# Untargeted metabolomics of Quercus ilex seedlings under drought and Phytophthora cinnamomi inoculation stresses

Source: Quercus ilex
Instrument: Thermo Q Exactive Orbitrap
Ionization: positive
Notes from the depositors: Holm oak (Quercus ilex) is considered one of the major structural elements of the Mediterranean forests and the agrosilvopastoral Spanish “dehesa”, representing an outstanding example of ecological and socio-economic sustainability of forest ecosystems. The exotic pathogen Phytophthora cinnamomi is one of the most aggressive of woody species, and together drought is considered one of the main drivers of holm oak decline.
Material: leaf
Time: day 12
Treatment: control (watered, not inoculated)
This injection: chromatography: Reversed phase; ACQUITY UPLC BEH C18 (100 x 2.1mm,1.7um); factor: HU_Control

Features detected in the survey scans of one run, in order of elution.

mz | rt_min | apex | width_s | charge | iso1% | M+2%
554.258 | 5.41 | 2.7e6 | 4 | 1 | 30 | -
179.143 | 5.41 | 2.5e6 | 3 | 1 | 11 | -
493.227 | 5.41 | 1.9e6 | 3 | 1 | 27 | -
475.217 | 5.41 | 1.9e6 | 3 | 1 | 24 | -
163.111 | 5.41 | 1.8e6 | 3 | - | - | -
93.070 | 5.41 | 1.6e6 | 3 | - | - | -
121.064 | 5.41 | 1.6e6 | 3 | - | - | -
263.104 | 5.41 | 1.3e6 | 3 | - | - | -
485.162 | 5.41 | 1.3e6 | 3 | - | - | -
249.112 | 5.42 | 1.2e7 | 5 | 1 | 16 | -
589.224 | 5.42 | 4.3e6 | 3 | 1 | 29 | 8
309.101 | 5.42 | 4.2e6 | 3 | 1 | 18 | -
267.122 | 5.42 | 2.7e6 | 4 | 1 | 15 | -
171.116 | 5.42 | 2.6e6 | 3 | 1 | 14 | -
133.101 | 5.42 | 2.4e6 | 3 | - | - | -
584.269 | 5.42 | 2.0e6 | 3 | 1 | 29 | -
133.064 | 5.42 | 1.9e6 | 3 | - | - | -
309.130 | 5.43 | 1.7e6 | 3 | - | - | -
584.437 | 5.43 | 4.6e6 | 3 | 1 | 31 | -
292.722 | 5.43 | 3.4e6 | 3 | 2 | 30 | -
529.204 | 5.43 | 1.9e6 | 2 | 1 | 32 | -
401.156 | 5.44 | 1.0e7 | 2 | 1 | 22 | -
379.174 | 5.44 | 1.7e6 | 3 | 1 | 23 | -
396.201 | 5.44 | 1.5e6 | 3 | 1 | 19 | -
563.230 | 5.44 | 1.6e6 | 3 | 1 | 26 | -
331.153 | 5.44 | 1.5e6 | 3 | 1 | 23 | -
545.162 | 5.45 | 2.2e6 | 3 | 1 | 29 | -
457.203 | 5.45 | 4.0e6 | 4 | 1 | 22 | -
147.044 | 5.45 | 2.2e6 | 9 | - | - | -
447.162 | 5.45 | 1.8e6 | 3 | 1 | 26 | -
172.978 | 5.45 | 1.4e6 | 9 | - | - | -
187.132 | 5.45 | 1.3e6 | 3 | - | - | -
353.156 | 5.46 | 5.0e6 | 3 | 1 | 20 | -
193.086 | 5.46 | 4.1e6 | 3 | 1 | 12 | -
547.178 | 5.46 | 2.3e6 | 4 | 1 | 25 | -
475.178 | 5.46 | 1.4e6 | 3 | 1 | 22 | -
209.114 | 5.47 | 2.6e6 | 4 | 1 | 11 | -
363.143 | 5.47 | 1.9e6 | 4 | 1 | 25 | -
193.158 | 5.47 | 2.0e6 | 4 | 1 | 15 | -
575.172 | 5.48 | 1.6e6 | 6 | 1 | 27 | -
211.169 | 5.48 | 1.4e6 | 3 | - | - | -
413.214 | 5.48 | 1.3e6 | 3 | 1 | 26 | -
373.221 | 5.48 | 1.3e6 | 3 | 1 | 21 | -
134.996 | 5.48 | 5.6e6 | 7 | - | - | -
207.101 | 5.48 | 3.3e6 | 4 | 1 | 14 | -
129.054 | 5.48 | 3.0e6 | 9 | - | - | -
569.256 | 5.48 | 2.1e6 | 3 | - | - | -
211.096 | 5.49 | 5.2e6 | 3 | 1 | 12 | -
545.198 | 5.49 | 3.0e6 | 3 | 1 | 28 | -
540.243 | 5.49 | 1.8e6 | 3 | 1 | 37 | -
233.078 | 5.49 | 1.7e6 | 3 | - | - | -
433.206 | 5.49 | 1.6e6 | 3 | 1 | 23 | -
383.130 | 5.50 | 1.6e6 | 3 | 1 | 21 | -
487.084 | 5.50 | 8.0e6 | 3 | 1 | 24 | 5
263.127 | 5.50 | 5.6e6 | 3 | 1 | 17 | -
465.172 | 5.50 | 4.1e6 | 3 | 1 | 24 | -
303.049 | 5.50 | 3.9e6 | 3 | 1 | 19 | -
233.117 | 5.50 | 1.8e6 | 3 | 1 | 18 | -
411.162 | 5.50 | 1.8e6 | 3 | 1 | 21 | -
227.127 | 5.50 | 1.4e6 | 3 | - | - | -
443.190 | 5.51 | 6.0e6 | 3 | 1 | 24 | -
389.177 | 5.51 | 5.8e6 | 3 | 1 | 19 | -
361.164 | 5.51 | 4.0e6 | 3 | 1 | 22 | -
205.143 | 5.51 | 2.8e6 | 3 | 1 | 11 | -
575.209 | 5.51 | 2.1e6 | 3 | 1 | 29 | -
529.203 | 5.52 | 6.5e6 | 3 | 1 | 28 | -
524.248 | 5.52 | 3.5e6 | 2 | 1 | 30 | -
397.164 | 5.52 | 2.4e6 | 5 | 1 | 23 | -
579.219 | 5.52 | 1.7e6 | 4 | 1 | 32 | -
507.221 | 5.52 | 1.6e6 | 3 | 1 | 30 | -
371.167 | 5.52 | 1.2e7 | 3 | 1 | 18 | -
289.070 | 5.52 | 2.2e6 | 3 | 1 | 17 | -
545.162 | 5.52 | 1.8e6 | 3 | 1 | 28 | -
571.198 | 5.54 | 4.3e6 | 3 | 1 | 25 | -
402.183 | 5.54 | 3.2e6 | 3 | 2 | 48 | -
477.193 | 5.55 | 1.2e7 | 3 | 1 | 21 | 4
597.229 | 5.55 | 6.1e6 | 3 | 1 | 35 | 7
601.117 | 5.55 | 3.2e6 | 3 | 1 | 34 | 10
449.070 | 5.55 | 2.1e6 | 3 | 1 | 21 | -
357.188 | 5.55 | 2.0e6 | 3 | 1 | 18 | -
623.099 | 5.55 | 1.5e6 | 3 | 1 | 33 | -
387.200 | 5.55 | 1.5e6 | 3 | 1 | 19 | -
193.158 | 5.55 | 1.2e7 | 3 | 1 | 14 | -
169.122 | 5.55 | 1.1e7 | 3 | 1 | 12 | -
109.101 | 5.55 | 6.5e6 | 3 | 1 | 10 | -
137.132 | 5.55 | 3.5e6 | 3 | 1 | 14 | -
175.148 | 5.55 | 2.8e6 | 3 | 1 | 13 | -
155.106 | 5.55 | 1.6e6 | 3 | - | - | -
376.232 | 5.55 | 1.4e6 | 3 | 1 | 23 | -
348.201 | 5.56 | 4.0e6 | 3 | 1 | 19 | -
151.111 | 5.56 | 3.8e6 | 3 | 1 | 12 | -
249.145 | 5.56 | 1.9e6 | 3 | 1 | 12 | -
183.138 | 5.56 | 1.7e6 | 3 | - | - | -
211.169 | 5.56 | 1.3e6 | 3 | - | - | -
461.162 | 5.56 | 4.5e6 | 3 | 1 | 19 | -
533.219 | 5.56 | 4.0e6 | 3 | 1 | 23 | -
355.172 | 5.57 | 4.7e6 | 3 | 1 | 18 | -
501.193 | 5.57 | 3.9e6 | 3 | 1 | 23 | -
521.200 | 5.57 | 2.0e6 | 3 | 1 | 30 | -
303.049 | 5.58 | 1.0e7 | 3 | 1 | 17 | -
585.274 | 5.58 | 4.9e6 | 3 | 1 | 27 | 7
93.070 | 5.58 | 2.6e6 | 3 | - | - | -
602.300 | 5.58 | 1.4e6 | 3 | 1 | 29 | -
95.085 | 5.58 | 1.4e6 | 4 | - | - | -
107.085 | 5.58 | 1.0e7 | 3 | 1 | 9 | -
139.111 | 5.58 | 4.0e6 | 3 | - | - | -
270.206 | 5.58 | 2.9e6 | 3 | 1 | 15 | -
301.034 | 5.58 | 1.9e6 | 3 | 1 | 17 | -
200.143 | 5.59 | 7.2e6 | 3 | 1 | 15 | -
303.013 | 5.59 | 4.0e6 | 5 | 1 | 15 | -
255.090 | 5.59 | 3.6e6 | 3 | 1 | 12 | -
437.141 | 5.59 | 3.1e6 | 3 | 1 | 21 | -
569.256 | 5.59 | 2.5e6 | 3 | 1 | 30 | -
545.162 | 5.59 | 1.7e6 | 3 | 1 | 26 | -
137.059 | 5.59 | 2.8e6 | 4 | 1 | 10 | -
488.217 | 5.59 | 2.3e6 | 5 | 1 | 15 | -
609.230 | 5.59 | 1.3e6 | 2 | 1 | 34 | -
133.101 | 5.60 | 2.6e6 | 6 | - | - | -
171.138 | 5.60 | 2.0e6 | 3 | - | - | -
211.093 | 5.60 | 1.5e6 | 3 | - | - | -
601.209 | 5.61 | 1.0e7 | 3 | 1 | 28 | 6
226.120 | 5.61 | 1.7e6 | 3 | - | - | -
209.117 | 5.61 | 9.1e6 | 3 | 1 | 13 | -
167.070 | 5.61 | 8.5e6 | 3 | 1 | 10 | -
525.157 | 5.61 | 6.2e6 | 3 | 1 | 24 | -
225.112 | 5.61 | 2.9e6 | 3 | 1 | 10 | -
520.201 | 5.61 | 2.0e6 | 3 | - | - | -
272.185 | 5.61 | 1.3e6 | 3 | - | - | -
227.127 | 5.62 | 8.4e6 | 3 | 1 | 13 | -
247.094 | 5.62 | 2.0e6 | 3 | - | - | -
161.059 | 5.62 | 1.9e6 | 5 | - | - | -
273.075 | 5.62 | 1.7e6 | 4 | 1 | 18 | -
435.128 | 5.62 | 1.7e6 | 3 | 1 | 25 | -
437.122 | 5.63 | 2.7e6 | 4 | 1 | 28 | -
515.152 | 5.63 | 2.0e6 | 3 | 1 | 24 | -
558.253 | 5.63 | 2.0e6 | 4 | - | - | -
339.767 | 5.63 | 1.3e6 | 3 | 2 | 44 | -
165.127 | 5.63 | 1.4e6 | 3 | - | - | -
249.146 | 5.64 | 3.4e6 | 3 | 1 | 14 | -
123.080 | 5.64 | 2.2e6 | 5 | - | - | -
165.091 | 5.64 | 1.7e6 | 4 | - | - | -
172.978 | 5.64 | 1.6e6 | 14 | - | - | -
193.086 | 5.64 | 9.7e6 | 4 | 1 | 12 | -
563.209 | 5.64 | 6.9e6 | 4 | 1 | 29 | 7
495.112 | 5.64 | 5.6e6 | 3 | 1 | 23 | 5
515.188 | 5.64 | 4.2e6 | 4 | 1 | 27 | -
619.256 | 5.64 | 4.0e6 | 3 | 1 | 30 | -
183.138 | 5.64 | 2.6e6 | 3 | 1 | 13 | -
517.094 | 5.64 | 2.3e6 | 3 | 1 | 23 | -
377.159 | 5.64 | 1.8e6 | 4 | 1 | 23 | -
547.235 | 5.64 | 1.6e6 | 3 | 1 | 27 | -
333.060 | 5.64 | 1.6e6 | 3 | - | - | -
510.233 | 5.64 | 1.6e6 | 4 | - | - | -
151.111 | 5.65 | 1.0e7 | 3 | 1 | 11 | -
331.153 | 5.65 | 9.5e6 | 3 | 1 | 20 | -
109.101 | 5.65 | 8.8e6 | 3 | 1 | 8 | -
191.104 | 5.65 | 6.5e6 | 3 | 1 | 11 | -
457.203 | 5.65 | 5.5e6 | 4 | 1 | 23 | -
109.065 | 5.65 | 4.2e6 | 3 | 1 | 7 | -
435.222 | 5.65 | 2.6e6 | 4 | 1 | 23 | -
597.274 | 5.65 | 1.5e6 | 3 | 1 | 32 | -
517.224 | 5.65 | 1.3e6 | 3 | 1 | 29 | -
555.264 | 5.65 | 6.1e6 | 3 | 1 | 27 | 6
572.290 | 5.65 | 2.2e6 | 3 | 1 | 30 | -
297.109 | 5.65 | 1.6e6 | 3 | 2 | 26 | -
416.305 | 5.66 | 2.2e6 | 3 | 2 | 42 | -
387.200 | 5.66 | 1.3e6 | 4 | - | - | -
405.314 | 5.67 | 3.1e6 | 3 | 2 | 49 | -
467.151 | 5.67 | 2.3e6 | 3 | 1 | 22 | -
362.769 | 5.67 | 1.7e6 | 3 | 2 | 46 | -
425.177 | 5.67 | 1.4e6 | 3 | 1 | 22 | -
209.080 | 5.67 | 7.9e6 | 9 | 1 | 12 | -
393.175 | 5.67 | 2.4e6 | 3 | 1 | 19 | -
288.228 | 5.67 | 1.8e6 | 3 | - | - | -
469.131 | 5.67 | 1.4e6 | 3 | 1 | 22 | -
598.248 | 5.68 | 9.2e6 | 3 | 1 | 30 | 8
428.212 | 5.68 | 4.5e6 | 3 | 1 | 20 | -
411.185 | 5.68 | 3.0e6 | 3 | 1 | 18 | -
330.109 | 5.68 | 2.2e6 | 3 | 1 | 17 | -
456.243 | 5.68 | 1.3e6 | 3 | - | - | -
265.107 | 5.68 | 9.7e6 | 3 | 1 | 16 | -
335.133 | 5.68 | 4.3e6 | 3 | 1 | 16 | -
205.086 | 5.68 | 3.5e6 | 3 | 1 | 13 | -
145.086 | 5.68 | 3.2e6 | 3 | - | - | -
114.091 | 5.68 | 2.4e6 | 3 | - | - | -
364.196 | 5.68 | 1.7e6 | 3 | 1 | 20 | -
349.148 | 5.68 | 1.6e6 | 3 | - | - | -
191.091 | 5.68 | 1.5e6 | 3 | - | - | -
235.096 | 5.68 | 1.3e6 | 3 | - | - | -
167.106 | 5.69 | 7.8e6 | 3 | 1 | 11 | -
369.151 | 5.69 | 5.7e6 | 3 | 1 | 18 | -
429.172 | 5.69 | 4.7e6 | 3 | 1 | 20 | -
121.101 | 5.69 | 3.6e6 | 3 | 1 | 10 | -
303.122 | 5.69 | 1.8e6 | 3 | 1 | 21 | -
333.133 | 5.69 | 1.8e6 | 3 | 1 | 24 | -
469.181 | 5.69 | 6.9e6 | 3 | 1 | 23 | -
491.162 | 5.69 | 5.5e6 | 3 | 1 | 26 | 7
609.229 | 5.69 | 2.3e6 | 3 | 1 | 36 | -
566.243 | 5.69 | 1.6e6 | 2 | 1 | 24 | 29
389.180 | 5.69 | 1.3e6 | 3 | - | - | -
327.158 | 5.69 | 1.3e6 | 3 | - | - | -
254.067 | 5.70 | 1.4e6 | 3 | 2 | 30 | -
169.122 | 5.71 | 1.1e7 | 3 | 1 | 11 | -
371.148 | 5.71 | 3.2e6 | 4 | 1 | 27 | -
482.259 | 5.71 | 2.4e6 | 3 | 1 | 22 | -
465.232 | 5.71 | 1.8e6 | 4 | 1 | 23 | -
187.132 | 5.71 | 1.4e6 | 3 | - | - | -
135.117 | 5.71 | 8.7e6 | 4 | 1 | 10 | -
595.214 | 5.72 | 2.9e6 | 3 | 1 | 40 | -
371.167 | 5.72 | 2.0e6 | 3 | 1 | 19 | -
461.177 | 5.72 | 6.1e6 | 3 | 1 | 26 | -
211.096 | 5.72 | 4.4e6 | 8 | 1 | 13 | -
477.193 | 5.72 | 4.1e6 | 3 | 1 | 25 | -
375.143 | 5.72 | 4.1e6 | 4 | 1 | 22 | -
345.133 | 5.72 | 3.8e6 | 3 | 1 | 19 | -
591.261 | 5.73 | 1.0e7 | 4 | 1 | 29 | 7
193.086 | 5.73 | 9.8e6 | 3 | 1 | 11 | -
317.138 | 5.73 | 9.4e6 | 3 | 1 | 19 | -
347.148 | 5.73 | 9.2e6 | 3 | 1 | 20 | -
457.185 | 5.73 | 8.5e6 | 3 | 1 | 28 | 4
227.164 | 5.73 | 5.2e6 | 3 | 1 | 15 | -
569.279 | 5.73 | 3.8e6 | 4 | 1 | 36 | -
103.054 | 5.73 | 3.6e6 | 3 | 1 | 11 | -
411.198 | 5.73 | 3.4e6 | 3 | - | - | -
147.044 | 5.73 | 2.6e6 | 3 | - | - | -
631.128 | 5.73 | 1.8e6 | 3 | 1 | 35 | -
485.198 | 5.73 | 1.8e6 | 3 | - | - | -
556.274 | 5.73 | 1.7e6 | 3 | 1 | 30 | -
147.116 | 5.73 | 1.3e6 | 3 | - | - | -
247.130 | 5.73 | 4.1e6 | 5 | 1 | 15 | -
189.127 | 5.73 | 3.6e6 | 3 | 1 | 15 | -
175.075 | 5.73 | 3.2e6 | 3 | - | - | -
129.054 | 5.73 | 2.9e6 | 13 | - | - | -
1043.408 | 5.73 | 1.7e6 | 2 | 1 | 52 | -
275.085 | 5.73 | 1.3e6 | 3 | 2 | 27 | -
353.156 | 5.74 | 3.6e6 | 6 | 1 | 17 | -
445.182 | 5.74 | 2.4e6 | 3 | 1 | 23 | -
329.159 | 5.74 | 2.2e6 | 5 | 1 | 17 | -
270.206 | 5.74 | 2.1e6 | 3 | - | - | -
303.049 | 5.74 | 2.8e6 | 3 | 1 | 18 | -
328.259 | 5.75 | 1.2e7 | 3 | 1 | 17 | -
435.091 | 5.75 | 1.2e7 | 3 | 1 | 21 | 4
623.099 | 5.75 | 2.7e6 | 4 | 1 | 35 | -
457.073 | 5.75 | 1.9e6 | 3 | 1 | 24 | -
468.243 | 5.75 | 8.1e6 | 3 | 1 | 24 | 5
433.206 | 5.75 | 6.9e6 | 4 | 1 | 22 | -
415.195 | 5.75 | 6.1e6 | 3 | 1 | 22 | -
397.185 | 5.75 | 3.3e6 | 3 | 1 | 21 | -
245.085 | 5.75 | 2.3e6 | 3 | 2 | 24 | -
566.243 | 5.75 | 1.5e6 | 3 | 1 | 27 | -
253.143 | 5.75 | 1.4e6 | 4 | - | - | -
373.316 | 5.75 | 1.3e6 | 3 | - | - | -
427.193 | 5.76 | 3.6e6 | 3 | 1 | 20 | -
335.133 | 5.76 | 2.3e6 | 5 | 1 | 19 | -
503.209 | 5.76 | 2.2e6 | 9 | - | - | -
413.214 | 5.76 | 1.3e6 | 3 | - | - | -
145.086 | 5.76 | 2.0e6 | 4 | - | - | -
171.138 | 5.76 | 1.6e6 | 3 | - | - | -
423.200 | 5.76 | 1.3e6 | 3 | - | - | -
225.148 | 5.77 | 7.3e6 | 3 | 1 | 15 | -
491.172 | 5.77 | 5.6e6 | 3 | 1 | 21 | -
486.217 | 5.77 | 1.6e6 | 3 | - | - | -
360.255 | 5.77 | 6.7e6 | 3 | 2 | 41 | -
697.521 | 5.77 | 4.7e6 | 3 | 1 | 42 | 11
391.174 | 5.77 | 1.7e6 | 4 | - | - | -
361.164 | 5.77 | 1.3e6 | 4 | 1 | 21 | -
447.222 | 5.78 | 1.7e6 | 11 | 1 | 26 | -
527.172 | 5.78 | 2.7e6 | 3 | 1 | 21 | -
621.272 | 5.78 | 1.6e6 | 4 | 1 | 31 | -
477.193 | 5.79 | 8.4e6 | 3 | 1 | 21 | 4
577.224 | 5.79 | 5.3e6 | 3 | 1 | 30 | -
401.159 | 5.79 | 3.2e6 | 3 | 1 | 24 | -
628.243 | 5.79 | 2.6e6 | 4 | 1 | 24 | -
241.068 | 5.79 | 1.5e6 | 3 | - | - | -
435.222 | 5.79 | 1.4e6 | 3 | - | - | -
419.169 | 5.80 | 1.8e6 | 3 | 1 | 26 | -
272.221 | 5.80 | 1.7e6 | 3 | 1 | 17 | -
603.203 | 5.80 | 1.7e6 | 3 | 1 | 38 | -
196.003 | 5.80 | 7.8e6 | 308 | - | - | -
249.146 | 5.80 | 6.3e6 | 4 | 1 | 14 | -
355.172 | 5.81 | 1.2e7 | 5 | 1 | 17 | 3
627.240 | 5.81 | 8.5e6 | 4 | - | - | -
429.172 | 5.81 | 4.9e6 | 3 | 1 | 20 | -
350.217 | 5.81 | 2.7e6 | 5 | 1 | 17 | -
561.157 | 5.81 | 2.3e6 | 3 | 1 | 29 | -
244.190 | 5.81 | 1.7e6 | 3 | - | - | -
389.180 | 5.81 | 1.4e6 | 4 | 1 | 23 | -
513.157 | 5.81 | 1.4e6 | 3 | - | - | -
343.136 | 5.82 | 2.6e6 | 3 | 1 | 15 | -
137.132 | 5.82 | 8.4e6 | 3 | 1 | 9 | -
155.143 | 5.82 | 4.4e6 | 3 | 1 | 12 | -
81.070 | 5.82 | 1.8e6 | 3 | - | - | -
449.177 | 5.83 | 5.6e6 | 2 | 1 | 24 | -
401.287 | 5.83 | 2.3e6 | 3 | 1 | 23 | -
172.978 | 5.83 | 1.6e6 | 11 | - | - | -
433.206 | 5.84 | 5.7e6 | 4 | 1 | 25 | -
579.219 | 5.84 | 4.6e6 | 2 | 1 | 31 | -
547.235 | 5.84 | 3.9e6 | 4 | 1 | 24 | -
245.085 | 5.84 | 3.1e6 | 3 | 2 | 24 | -
397.185 | 5.84 | 3.0e6 | 4 | 1 | 22 | -
437.122 | 5.84 | 2.4e6 | 3 | 1 | 23 | -
415.195 | 5.84 | 5.9e6 | 3 | 1 | 22 | -
468.243 | 5.84 | 5.9e6 | 3 | 1 | 22 | -
263.125 | 5.84 | 3.7e6 | 2 | 1 | 15 | -
241.143 | 5.84 | 3.5e6 | 3 | 1 | 14 | -
593.164 | 5.84 | 2.3e6 | 3 | 1 | 37 | -
267.122 | 5.85 | 1.3e6 | 3 | - | - | -
249.112 | 5.85 | 7.1e6 | 3 | 1 | 15 | -
163.132 | 5.85 | 5.8e6 | 3 | 1 | 9 | -
406.243 | 5.85 | 4.5e6 | 3 | 1 | 22 | -
409.182 | 5.85 | 3.9e6 | 4 | 1 | 23 | -
492.206 | 5.85 | 2.2e6 | 3 | 1 | 24 | -
434.274 | 5.85 | 1.7e6 | 2 | 1 | 21 | -
191.143 | 5.86 | 9.3e6 | 4 | 1 | 14 | -
133.101 | 5.86 | 4.2e6 | 3 | 1 | 12 | -
173.132 | 5.86 | 3.0e6 | 4 | 1 | 15 | -
481.167 | 5.86 | 1.9e6 | 2 | 1 | 26 | -
147.116 | 5.86 | 1.8e6 | 3 | - | - | -
238.141 | 5.86 | 1.7e6 | 2 | - | - | -
471.183 | 5.86 | 1.5e6 | 5 | 1 | 26 | -
389.216 | 5.86 | 2.0e6 | 3 | 1 | 20 | -
493.167 | 5.86 | 1.4e6 | 2 | - | - | -
216.159 | 5.87 | 5.0e6 | 3 | 1 | 12 | -
449.107 | 5.87 | 2.7e6 | 3 | 1 | 23 | -
233.078 | 5.87 | 1.8e6 | 3 | - | - | -
171.138 | 5.87 | 1.4e6 | 3 | - | - | -
114.091 | 5.88 | 2.4e6 | 3 | - | - | -
153.127 | 5.88 | 7.1e6 | 6 | 1 | 12 | -
569.279 | 5.88 | 6.7e6 | 3 | 1 | 28 | 7
542.259 | 5.88 | 4.7e6 | 3 | 1 | 29 | -
293.138 | 5.88 | 3.7e6 | 3 | 1 | 15 | -
586.306 | 5.88 | 2.4e6 | 3 | 1 | 29 | -
304.117 | 5.88 | 1.8e6 | 3 | 2 | 34 | -
302.690 | 5.89 | 5.3e6 | 3 | 2 | 35 | -
611.484 | 5.89 | 4.5e6 | 3 | 1 | 36 | -
583.453 | 5.89 | 4.2e6 | 3 | 1 | 36 | 6
653.110 | 5.89 | 3.8e6 | 3 | 1 | 32 | 11
325.127 | 5.89 | 2.9e6 | 3 | 1 | 19 | -
307.117 | 5.89 | 2.6e6 | 3 | 1 | 19 | -
507.221 | 5.89 | 2.3e6 | 3 | 1 | 26 | -
209.114 | 5.89 | 1.8e6 | 4 | - | - | -
295.117 | 5.89 | 1.4e6 | 3 | - | - | -
294.708 | 5.89 | 2.2e6 | 2 | 2 | 30 | -
388.232 | 5.90 | 1.3e6 | 3 | - | - | -
435.222 | 5.90 | 6.0e6 | 3 | 1 | 22 | -
175.148 | 5.90 | 2.4e6 | 3 | 1 | 14 | -
211.096 | 5.90 | 2.2e6 | 4 | - | - | -
219.101 | 5.91 | 3.4e6 | 3 | 1 | 14 | -
417.211 | 5.91 | 1.8e6 | 4 | 1 | 27 | -
369.190 | 5.91 | 1.6e6 | 3 | - | - | -
452.248 | 5.91 | 1.5e6 | 4 | 1 | 20 | -
193.158 | 5.91 | 1.3e6 | 6 | - | - | -
561.251 | 5.91 | 2.7e6 | 3 | 1 | 28 | -
396.309 | 5.91 | 1.3e6 | 3 | 2 | 64 | -
401.158 | 5.92 | 1.7e6 | 3 | 1 | 29 | -
413.214 | 5.92 | 1.6e6 | 3 | 1 | 16 | -
523.216 | 5.92 | 1.6e6 | 3 | 1 | 29 | -
238.049 | 5.92 | 1.3e6 | 3 | 2 | 33 | -
461.856 | 5.92 | 1.9e6 | 3 | 2 | 58 | -
391.173 | 5.92 | 1.4e6 | 3 | 1 | 21 | -
350.217 | 5.93 | 6.8e6 | 3 | 1 | 16 | -
472.847 | 5.93 | 2.1e6 | 3 | 2 | 58 | -
107.049 | 5.93 | 1.9e6 | 6 | - | - | -
523.178 | 5.93 | 1.3e6 | 3 | 1 | 28 | -
459.125 | 5.93 | 4.8e6 | 3 | 1 | 24 | -
627.240 | 5.93 | 4.5e6 | 3 | 1 | 37 | 8
207.101 | 5.93 | 2.9e6 | 3 | 1 | 14 | -
149.096 | 5.93 | 2.7e6 | 4 | - | - | -
485.198 | 5.93 | 2.1e6 | 3 | 1 | 23 | -
378.248 | 5.93 | 1.6e6 | 3 | 1 | 16 | -
413.120 | 5.94 | 1.1e7 | 2 | 1 | 22 | 3
408.164 | 5.94 | 7.0e6 | 2 | 1 | 20 | -
321.130 | 5.94 | 6.0e6 | 2 | 1 | 17 | -
299.148 | 5.94 | 3.1e6 | 3 | 1 | 15 | -
427.193 | 5.94 | 2.2e6 | 3 | 1 | 19 | -
503.209 | 5.94 | 2.1e6 | 3 | 1 | 23 | -
391.138 | 5.94 | 8.5e6 | 3 | 1 | 22 | -
451.156 | 5.94 | 3.9e6 | 3 | 1 | 22 | -
193.119 | 5.95 | 6.1e6 | 3 | 1 | 8 | -
93.070 | 5.95 | 3.5e6 | 3 | - | - | -
401.286 | 5.95 | 2.2e6 | 3 | 1 | 25 | -
333.190 | 5.95 | 1.8e6 | 3 | - | - | -
447.183 | 5.95 | 1.1e7 | 3 | 1 | 21 | -
399.271 | 5.95 | 7.6e6 | 3 | 1 | 20 | -
95.085 | 5.95 | 7.1e6 | 3 | 1 | 10 | -
193.086 | 5.95 | 5.3e6 | 3 | 1 | 13 | -
593.219 | 5.95 | 5.2e6 | 3 | 1 | 29 | 59
151.111 | 5.95 | 2.5e6 | 8 | - | - | -
725.370 | 5.95 | 2.3e6 | 2 | 1 | 36 | -
407.169 | 5.95 | 2.3e6 | 3 | - | - | -
165.127 | 5.95 | 1.6e6 | 3 | - | - | -
359.278 | 5.95 | 1.5e6 | 3 | - | - | -
347.148 | 5.96 | 4.0e6 | 3 | 1 | 20 | -
397.219 | 5.96 | 2.1e6 | 3 | 1 | 27 | -
377.289 | 5.96 | 1.6e6 | 5 | 1 | 32 | -
965.412 | 5.96 | 1.3e6 | 3 | 1 | 48 | -
375.143 | 5.97 | 3.4e6 | 3 | 1 | 20 | -
345.132 | 5.97 | 3.3e6 | 3 | 1 | 20 | -
439.180 | 5.97 | 1.5e6 | 3 | 1 | 40 | -
121.101 | 5.97 | 8.9e6 | 3 | 1 | 11 | -
